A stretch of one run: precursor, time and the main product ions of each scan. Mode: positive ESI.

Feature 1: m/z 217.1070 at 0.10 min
54.9900 [4]
83.0482 [4]
97.0015 [4]
98.9772 [77]
100.0734 [4]
112.9251 [5]
114.9158 [3]
115.9550 [3]
118.0898 [10]
155.0708 [5]
156.9791 [3]
157.0163 [14]
157.0321 [3]
157.9945 [5]
158.0108 [30]
173.0829 [8]
175.9862 [8]
217.1040 [100]

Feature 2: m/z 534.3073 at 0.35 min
89.0558 [5]
103.0341 [7]
133.0792 [17]
177.0353 [4]
177.1019 [8]
198.0898 [16]
221.1291 [6]
294.8601 [5]
336.0372 [5]
338.0414 [6]
444.0414 [6]
452.0598 [10]
497.0405 [7]
498.0290 [6]
499.2550 [7]
516.1577 [17]
517.1796 [9]
517.2735 [100]

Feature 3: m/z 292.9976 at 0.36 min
112.8958 [100]
136.9402 [13]
292.9991 [8]

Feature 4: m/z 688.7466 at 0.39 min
112.8981 [18]
136.9392 [22]
218.9406 [21]
234.9163 [29]
292.8768 [32]
294.8709 [47]
296.8723 [32]
310.8465 [25]
312.8410 [29]
316.9255 [18]
318.9261 [19]
332.8964 [24]
334.8862 [32]
490.8253 [48]
492.8268 [84]
508.7750 [46]
590.8010 [100]
688.7429 [36]

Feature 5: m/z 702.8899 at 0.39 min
112.8950 [14]
136.9400 [21]
234.9148 [26]
268.8280 [9]
276.9017 [8]
292.8746 [21]
308.8489 [32]
310.8455 [53]
316.9188 [12]
332.8928 [35]
334.8904 [16]
408.8203 [23]
424.7731 [9]
448.8078 [9]
504.8001 [12]
506.7969 [73]
538.8807 [11]
604.7752 [100]

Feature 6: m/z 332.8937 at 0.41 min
136.9401 [100]
234.9166 [72]
332.8939 [28]

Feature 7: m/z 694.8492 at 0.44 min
136.9391 [23]
176.8743 [32]
234.9166 [23]
316.9205 [52]
318.9202 [32]
332.8870 [19]
340.8769 [32]
356.8528 [21]
416.8606 [20]
438.8558 [25]
498.8883 [31]
536.8361 [31]
579.5394 [20]
596.8578 [33]
596.8871 [29]
634.7916 [38]
634.8192 [34]
694.8439 [100]

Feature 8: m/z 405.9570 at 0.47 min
105.0735 [5]
106.0749 [4]
115.1225 [3]
121.0663 [5]
122.0647 [4]
152.0182 [2]
196.0408 [3]
198.0231 [2]
214.0504 [5]
268.1248 [3]
286.0056 [3]
302.0297 [14]
346.0210 [54]
361.9546 [7]
387.9456 [2]
388.1808 [20]
389.1842 [36]
405.9553 [100]

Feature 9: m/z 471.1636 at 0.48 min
59.0638 [4]
136.9347 [2]
200.0387 [5]
223.0844 [3]
291.0758 [9]
291.0874 [8]
307.0140 [2]
325.1214 [5]
371.1552 [16]
373.1628 [3]
383.9528 [4]
389.1481 [13]
408.9641 [7]
411.1362 [9]
429.1685 [18]
471.1597 [100]

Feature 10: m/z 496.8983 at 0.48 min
136.9376 [36]
174.8968 [4]
218.9310 [14]
218.9469 [39]
234.9149 [14]
300.9274 [11]
316.9231 [83]
332.8923 [23]
452.8596 [26]
460.8828 [100]
496.8978 [62]

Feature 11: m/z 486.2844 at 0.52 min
55.0568 [2]
83.0871 [5]
100.1132 [47]
105.0707 [4]
121.0658 [2]
267.1245 [2]
387.1807 [13]
484.7366 [1]
486.2831 [100]

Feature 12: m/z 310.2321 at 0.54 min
101.0613 [2]
149.0202 [3]
163.1031 [2]
209.0887 [5]
209.1600 [2]
237.1092 [2]
250.1048 [4]
250.1772 [76]
265.1771 [10]
292.2207 [2]
293.1764 [16]
293.2050 [3]
293.2234 [2]
310.2343 [100]

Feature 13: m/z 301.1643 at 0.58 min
81.0745 [6]
98.9750 [5]
113.0615 [28]
136.9392 [57]
180.9777 [100]
188.9926 [11]
196.9828 [12]
196.9943 [8]
218.9431 [19]
224.1385 [7]
227.1118 [5]
240.9912 [34]
241.0357 [10]
241.0504 [7]
255.1102 [46]
256.2247 [15]
284.1799 [5]
284.1960 [8]

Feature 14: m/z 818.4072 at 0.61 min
119.0853 [11]
135.0799 [3]
267.1242 [2]
281.1406 [5]
387.1795 [24]
404.2049 [14]
415.2103 [100]
432.2381 [51]
818.4100 [24]

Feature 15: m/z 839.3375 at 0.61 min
425.1353 [29]
453.1665 [100]
839.3354 [16]

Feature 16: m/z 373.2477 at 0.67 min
59.0635 [28]
88.1134 [48]
115.0543 [3]
135.0405 [3]
143.0461 [2]
171.0424 [5]
173.0520 [3]
201.0541 [30]
263.2415 [2]
286.1427 [100]
373.2484 [45]

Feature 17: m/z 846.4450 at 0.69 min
119.0860 [9]
135.0802 [2]
281.1363 [6]
415.2098 [100]
432.2362 [44]
846.4329 [28]

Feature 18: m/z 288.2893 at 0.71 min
120.1066 [2]
123.1190 [2]
149.0600 [12]
203.0600 [4]
207.2120 [4]
211.1631 [2]
217.1910 [2]
221.1478 [3]
225.2145 [2]
235.2022 [3]
239.1625 [5]
253.1835 [2]
253.2130 [20]
271.1262 [2]
271.1801 [2]
271.1940 [5]
271.2247 [6]
288.2885 [100]

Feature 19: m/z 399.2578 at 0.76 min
59.0625 [6]
88.1128 [20]
98.9750 [3]
112.0717 [3]
169.0636 [5]
197.0626 [7]
199.0737 [8]
227.0624 [2]
227.0712 [12]
256.9661 [20]
299.1624 [14]
312.1597 [45]
317.1579 [4]
338.9690 [33]
381.1370 [5]
381.2693 [7]
382.3035 [4]
399.2566 [100]

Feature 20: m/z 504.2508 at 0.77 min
55.0580 [2]
100.1130 [18]
105.0723 [2]
295.9890 [4]
323.9461 [5]
383.9511 [2]
383.9642 [3]
383.9791 [7]
407.3274 [2]
423.3164 [5]
443.9634 [2]
443.9865 [22]
444.0201 [4]
469.3173 [1]
469.3647 [2]
486.3690 [4]
487.3375 [1]
504.2496 [100]

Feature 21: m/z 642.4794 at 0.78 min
228.2686 [100]
230.2432 [8]
589.4462 [4]
607.4409 [7]
625.4606 [12]
642.4792 [12]

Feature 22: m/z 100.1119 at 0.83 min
53.0414 [4]
55.0580 [100]
83.0872 [71]
100.1143 [64]

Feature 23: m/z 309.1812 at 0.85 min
84.0848 [7]
124.0515 [3]
184.1127 [2]
207.1352 [7]
267.1579 [7]
309.1839 [100]

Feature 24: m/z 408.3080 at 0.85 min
161.1307 [9]
201.1628 [10]
251.0391 [12]
257.1892 [15]
279.1583 [10]
313.2451 [29]
327.2679 [20]
331.0433 [11]
331.2650 [41]
337.2534 [9]
345.2802 [35]
355.2654 [39]
366.2002 [12]
373.2747 [47]
391.2756 [41]
391.2961 [36]
391.3204 [19]
408.3059 [100]

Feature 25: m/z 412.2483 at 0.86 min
55.0592 [5]
83.0899 [7]
100.1133 [99]
164.1017 [2]
251.1375 [7]
311.1553 [5]
313.1552 [5]
313.1752 [10]
377.3042 [5]
395.2730 [5]
412.2466 [100]

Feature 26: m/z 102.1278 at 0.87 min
58.0700 [7]
60.0475 [72]
60.0840 [14]
72.0823 [2]
74.0987 [6]
102.1293 [100]

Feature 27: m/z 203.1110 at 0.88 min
82.9990 [100]
101.0096 [65]
115.0519 [4]
143.0248 [38]
143.0573 [49]
161.1020 [5]
203.1087 [45]

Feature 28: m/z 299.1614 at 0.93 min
59.0630 [1]
101.1100 [1]
130.9379 [23]
171.1158 [2]
187.0011 [22]
196.9225 [2]
197.0918 [1]
239.1267 [11]
243.0626 [9]
243.0730 [2]
267.1984 [2]
281.2357 [4]
281.2495 [10]
299.1621 [100]

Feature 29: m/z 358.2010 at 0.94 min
91.0557 [8]
98.9819 [2]
149.0222 [20]
152.0599 [1]
165.0632 [1]
205.0855 [9]
228.0865 [2]
239.0674 [2]
255.1353 [2]
256.9635 [21]
309.2494 [1]
313.1472 [23]
341.0947 [47]
341.2425 [2]
358.2021 [100]

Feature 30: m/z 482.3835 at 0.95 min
100.1123 [8]
277.2194 [8]
279.2260 [19]
283.1693 [9]
301.2061 [8]
303.2254 [8]
327.2331 [8]
331.2585 [8]
369.3258 [9]
383.3278 [18]
387.3253 [21]
401.3396 [28]
411.3242 [28]
429.3310 [65]
437.3679 [7]
447.3455 [100]
465.3539 [96]
482.3794 [60]

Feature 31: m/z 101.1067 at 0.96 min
55.0582 [57]
56.0610 [95]
59.0638 [43]
83.0870 [5]
84.0902 [100]

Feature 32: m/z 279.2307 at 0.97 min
54.9878 [3]
98.9763 [100]
149.0229 [48]
158.0128 [3]
158.9966 [59]
159.0336 [57]
171.0406 [3]
173.0562 [2]
201.0461 [39]
205.0866 [4]
219.0192 [11]
219.0536 [21]
219.0903 [16]

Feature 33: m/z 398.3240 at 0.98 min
69.0750 [1]
83.0859 [1]
85.0302 [11]
88.1135 [2]
100.1115 [25]
101.1109 [2]
102.1047 [1]
142.0890 [3]
149.1306 [2]
235.1583 [3]
296.9474 [2]
338.9721 [9]
339.2354 [1]
345.2841 [16]
363.2758 [2]
363.2940 [3]
398.3250 [100]

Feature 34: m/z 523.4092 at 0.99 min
59.0616 [12]
100.1138 [10]
101.1113 [5]
105.0709 [21]
119.0548 [10]
184.0745 [13]
266.1069 [21]
337.2769 [12]
349.3084 [12]
365.1302 [16]
386.1651 [8]
401.3096 [10]
424.2560 [5]
443.3293 [14]
463.1994 [7]
470.3286 [14]
506.2241 [100]
506.2439 [13]

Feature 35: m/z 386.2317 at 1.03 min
59.0634 [4]
74.0979 [100]
88.1128 [8]
100.1134 [7]
266.1519 [16]
287.1621 [3]
313.1253 [4]
326.1670 [6]
327.2499 [4]
333.2827 [12]
341.1110 [6]
351.2843 [3]
369.1422 [3]
369.1625 [5]
369.1836 [6]
369.2289 [3]

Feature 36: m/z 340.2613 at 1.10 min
74.0984 [100]
84.0819 [2]
85.0391 [3]
100.1204 [2]
114.9603 [5]
149.0247 [4]
211.1087 [3]
213.1215 [10]
298.1800 [6]
323.2200 [12]
323.2558 [18]
340.2591 [84]

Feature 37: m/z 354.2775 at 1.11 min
88.0767 [10]
88.1133 [100]
98.9864 [6]
155.0462 [3]
211.1079 [4]
267.1676 [10]
354.2785 [65]

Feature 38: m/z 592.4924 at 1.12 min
100.1122 [26]
101.1158 [4]
104.1090 [15]
184.0769 [5]
256.3014 [21]
417.1883 [10]
429.1695 [9]
473.2065 [10]
476.2400 [18]
532.2471 [12]
532.2695 [27]
532.2970 [4]
533.2307 [5]
533.2631 [19]
557.3978 [8]
574.3311 [10]
574.3847 [4]
592.4918 [100]

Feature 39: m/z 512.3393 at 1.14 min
86.0981 [1]
104.1086 [4]
124.9978 [1]
184.0733 [13]
256.3018 [2]
258.1132 [1]
327.1897 [3]
327.2086 [3]
363.2834 [2]
391.2717 [2]
441.3701 [6]
452.0143 [1]
459.3903 [3]
468.3597 [3]
477.3915 [3]
494.3255 [9]
495.3981 [1]
512.3353 [100]

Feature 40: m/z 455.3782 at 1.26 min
183.1055 [6]
192.9597 [8]
256.3051 [20]
257.3023 [13]
281.2476 [6]
289.2478 [8]
349.3459 [7]
367.3714 [7]
377.3215 [6]
377.3395 [20]
383.3274 [9]
395.3564 [43]
401.3427 [80]
419.3502 [95]
420.3198 [7]
437.3582 [31]
438.3291 [5]
455.3724 [100]

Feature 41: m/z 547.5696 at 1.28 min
184.0725 [3]
256.2997 [100]
547.5669 [36]

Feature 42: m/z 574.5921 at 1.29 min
184.0734 [3]
256.3001 [100]
257.3033 [8]
258.3084 [2]
574.5873 [31]

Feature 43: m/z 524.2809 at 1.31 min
105.1124 [2]
147.1149 [1]
164.0065 [1]
184.0774 [5]
185.0759 [4]
186.0777 [4]
187.0803 [2]
188.0787 [1]
195.0021 [2]
256.2956 [2]
383.2532 [2]
401.2541 [1]
401.2739 [2]
463.2211 [20]
481.2308 [51]
506.3445 [4]
520.3387 [9]
524.2737 [100]

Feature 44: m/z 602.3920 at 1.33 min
104.1081 [3]
184.0730 [9]
526.3266 [6]
542.3101 [2]
544.3403 [100]
602.3915 [12]

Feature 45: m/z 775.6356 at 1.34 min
256.3003 [68]
616.1821 [20]
715.2873 [2]
775.6321 [100]

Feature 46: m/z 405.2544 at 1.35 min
111.0065 [22]
129.0185 [56]
130.0228 [36]
131.0221 [38]
139.0037 [50]
140.0061 [25]
141.0091 [19]
157.0113 [27]
185.0799 [49]
186.0835 [47]
187.0877 [46]
219.0395 [21]
259.1532 [26]
260.1559 [33]
261.1588 [32]
275.1049 [25]
331.1644 [100]
363.2245 [35]

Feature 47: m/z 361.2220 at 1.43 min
111.0091 [17]
129.0178 [74]
139.0018 [8]
147.0254 [3]
157.0106 [4]
163.0785 [5]
185.0813 [100]
240.9832 [30]
259.1533 [58]
262.1471 [4]
287.1459 [9]
301.2057 [21]
361.2246 [63]

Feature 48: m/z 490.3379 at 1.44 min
70.0677 [2]
88.0770 [54]
88.1139 [100]
403.2354 [2]

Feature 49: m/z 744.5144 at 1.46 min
256.3001 [100]
744.5171 [10]

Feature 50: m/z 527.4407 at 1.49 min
59.0629 [18]
104.1086 [5]
125.1094 [3]
184.0705 [11]
312.1158 [3]
342.1817 [5]
386.2779 [6]
419.1853 [4]
425.2172 [5]
446.3428 [2]
460.2525 [2]
468.3009 [4]
484.2417 [4]
484.2714 [3]
510.3168 [5]
510.3733 [2]
518.3235 [2]
527.4409 [100]

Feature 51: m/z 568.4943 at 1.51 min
100.1136 [13]
104.1079 [9]
146.9807 [5]
184.0754 [5]
363.2847 [2]
465.2280 [2]
469.3974 [3]
508.3423 [3]
509.2625 [100]
568.4944 [40]

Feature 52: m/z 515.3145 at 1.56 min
104.1094 [11]
136.9331 [1]
162.9473 [1]
184.0715 [1]
234.9019 [1]
240.1071 [2]
260.9221 [1]
295.1983 [1]
313.2760 [4]
419.1869 [1]
419.2643 [2]
431.1683 [1]
431.1842 [3]
476.7766 [2]
478.2657 [4]
478.3324 [15]
485.7769 [8]
515.3140 [100]

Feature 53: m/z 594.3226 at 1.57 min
104.1082 [33]
162.9483 [23]
184.0743 [43]
236.9870 [8]
282.0399 [8]
295.1933 [6]
419.1866 [39]
431.1896 [44]
475.2093 [22]
478.2612 [72]
534.2893 [100]
535.2266 [6]
535.2707 [6]
592.4214 [9]

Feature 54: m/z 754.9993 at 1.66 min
104.1088 [7]
184.0758 [8]
459.2471 [23]
478.3306 [14]
496.3405 [90]
518.3197 [100]
519.3131 [4]
522.3577 [7]
695.2622 [7]

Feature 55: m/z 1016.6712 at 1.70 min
496.3371 [7]
518.3212 [16]
519.3364 [3]
520.3338 [6]
522.3585 [12]
534.2852 [2]
544.3356 [55]
545.3323 [3]
546.3438 [6]
548.2990 [4]
560.3089 [3]
561.3119 [3]
563.4215 [3]
568.3373 [4]
570.3524 [3]
912.5012 [4]
980.6379 [4]
1016.6730 [100]

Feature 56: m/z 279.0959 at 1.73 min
54.9892 [1]
57.0736 [1]
98.9768 [64]
121.0275 [3]
149.0239 [28]
158.0121 [1]
158.9978 [46]
159.0326 [30]
171.0362 [3]
173.0510 [6]
196.9197 [2]
201.0465 [48]
205.0908 [2]
219.0161 [8]
219.0556 [18]
219.0916 [5]
279.0950 [100]

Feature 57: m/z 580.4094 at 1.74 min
104.1087 [2]
184.0738 [12]
504.3452 [7]
522.3566 [100]
580.4077 [17]

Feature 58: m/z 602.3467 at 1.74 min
100.1139 [7]
104.1099 [2]
119.0867 [2]
133.0660 [1]
184.0768 [2]
249.1085 [1]
369.1650 [2]
378.2042 [1]
383.1418 [2]
419.2823 [2]
485.2622 [14]
503.2440 [12]
522.3644 [2]
540.2433 [2]
543.2679 [4]
544.3388 [31]
557.3049 [1]
602.3470 [100]

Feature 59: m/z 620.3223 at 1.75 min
100.1135 [1]
104.1086 [4]
162.9469 [1]
184.0735 [8]
296.0524 [1]
321.2127 [3]
441.2107 [1]
445.2028 [3]
457.2026 [4]
501.2343 [4]
504.2795 [9]
560.3037 [12]
620.3206 [100]

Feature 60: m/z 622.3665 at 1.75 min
104.1105 [2]
125.0028 [3]
184.0733 [100]
185.0755 [3]
445.2021 [3]
496.3342 [3]
504.2765 [7]
505.3481 [5]
506.2818 [6]
522.3547 [44]
523.3605 [78]
560.3015 [37]
562.3135 [10]
563.2697 [3]
620.4000 [2]

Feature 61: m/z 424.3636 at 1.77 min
57.0776 [3]
85.0999 [3]
89.0604 [8]
98.9852 [4]
133.0854 [9]
155.0095 [34]
239.1498 [28]
253.2455 [3]
253.2534 [6]
303.2241 [4]
304.2212 [17]
325.2892 [14]
364.1932 [5]
366.2054 [5]
371.2871 [3]
407.2559 [100]
407.3407 [74]
424.3663 [60]

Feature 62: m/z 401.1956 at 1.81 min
281.1796 [5]
319.1970 [4]
341.0903 [5]
341.1879 [12]
401.1960 [100]

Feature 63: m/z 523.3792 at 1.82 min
86.0969 [4]
104.1078 [21]
105.1102 [7]
125.0007 [6]
184.0733 [100]
185.0761 [29]
340.2937 [6]
505.3491 [55]
521.6928 [4]

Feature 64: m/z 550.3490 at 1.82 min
100.1158 [1]
104.1055 [1]
125.0042 [1]
183.9712 [1]
184.0728 [24]
185.0719 [3]
221.0861 [2]
295.1037 [1]
319.2101 [1]
367.2844 [1]
369.1206 [1]
491.2294 [10]
533.2167 [2]
533.3699 [1]
550.3418 [100]

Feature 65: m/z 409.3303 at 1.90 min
85.1019 [5]
151.0750 [13]
163.0713 [5]
165.0902 [11]
177.0904 [9]
179.1074 [5]
191.1043 [5]
205.1185 [5]
219.1397 [4]
251.1677 [7]
265.1812 [5]
279.1938 [5]
293.2076 [5]
307.2267 [10]
321.2415 [5]
335.2591 [7]
391.3231 [5]
409.3279 [100]

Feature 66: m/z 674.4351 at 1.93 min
100.1102 [1]
124.9979 [1]
184.0724 [24]
451.2156 [1]
511.2139 [1]
511.2426 [2]
532.3408 [1]
555.1792 [2]
557.1603 [3]
575.3889 [2]
614.1791 [50]
614.3251 [9]
616.1774 [44]
674.4376 [100]

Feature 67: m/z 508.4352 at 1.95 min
55.0576 [1]
83.0875 [3]
100.1136 [40]
104.1082 [5]
124.9984 [1]
184.0725 [3]
367.2812 [3]
379.1663 [1]
448.2764 [2]
491.2968 [1]
508.4362 [100]

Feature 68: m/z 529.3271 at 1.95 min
104.1085 [9]
162.9487 [3]
240.0982 [2]
242.9185 [1]
327.2910 [7]
433.2037 [1]
433.2135 [1]
433.2708 [3]
445.2041 [7]
489.2302 [1]
492.2821 [3]
492.3461 [13]
499.7737 [1]
499.7842 [2]
520.3339 [1]
525.1712 [1]
527.6420 [1]
529.3279 [100]

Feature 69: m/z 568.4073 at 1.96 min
104.1082 [3]
184.0737 [12]
492.3440 [7]
510.3558 [100]
568.4086 [14]

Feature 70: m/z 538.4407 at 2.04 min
100.1132 [6]
184.0721 [5]
251.2041 [5]
279.2316 [7]
391.3620 [3]
405.3726 [9]
421.3317 [5]
435.2437 [4]
439.3457 [3]
457.4049 [4]
467.3862 [25]
478.1935 [4]
480.3445 [8]
485.3966 [21]
503.4098 [100]
520.3969 [3]
521.4188 [77]
538.4425 [51]

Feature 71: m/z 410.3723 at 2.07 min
59.0625 [29]
88.1176 [3]
100.1116 [5]
149.0224 [3]
151.0725 [5]
152.0772 [3]
164.0767 [4]
165.0912 [3]
178.0861 [4]
251.1544 [4]
252.1709 [3]
311.2514 [4]
322.2365 [7]
347.2907 [4]
374.3153 [4]
392.3185 [7]
393.3256 [6]
410.3752 [100]

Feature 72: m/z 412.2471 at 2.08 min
55.0590 [5]
83.0843 [9]
100.1128 [81]
127.0832 [2]
313.1367 [4]
394.3241 [2]
412.2491 [100]

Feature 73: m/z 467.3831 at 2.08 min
59.0622 [13]
147.1149 [4]
279.2315 [7]
280.2401 [7]
285.0397 [5]
396.3334 [8]
403.3537 [15]
404.3585 [26]
404.3853 [3]
413.3336 [7]
414.3492 [25]
431.3601 [12]
432.3433 [8]
432.3557 [27]
449.3183 [5]
449.3542 [9]
450.3628 [33]
467.3804 [100]

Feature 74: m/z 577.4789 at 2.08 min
59.0636 [4]
119.0848 [3]
120.0881 [6]
279.2321 [4]
375.3646 [3]
391.3449 [3]
398.2118 [3]
435.3512 [2]
478.2032 [18]
478.3718 [2]
488.3138 [2]
515.3268 [3]
517.3345 [5]
517.3730 [6]
532.2749 [24]
559.4503 [3]
559.4805 [16]
577.4735 [100]

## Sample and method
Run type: pooled QC
Method: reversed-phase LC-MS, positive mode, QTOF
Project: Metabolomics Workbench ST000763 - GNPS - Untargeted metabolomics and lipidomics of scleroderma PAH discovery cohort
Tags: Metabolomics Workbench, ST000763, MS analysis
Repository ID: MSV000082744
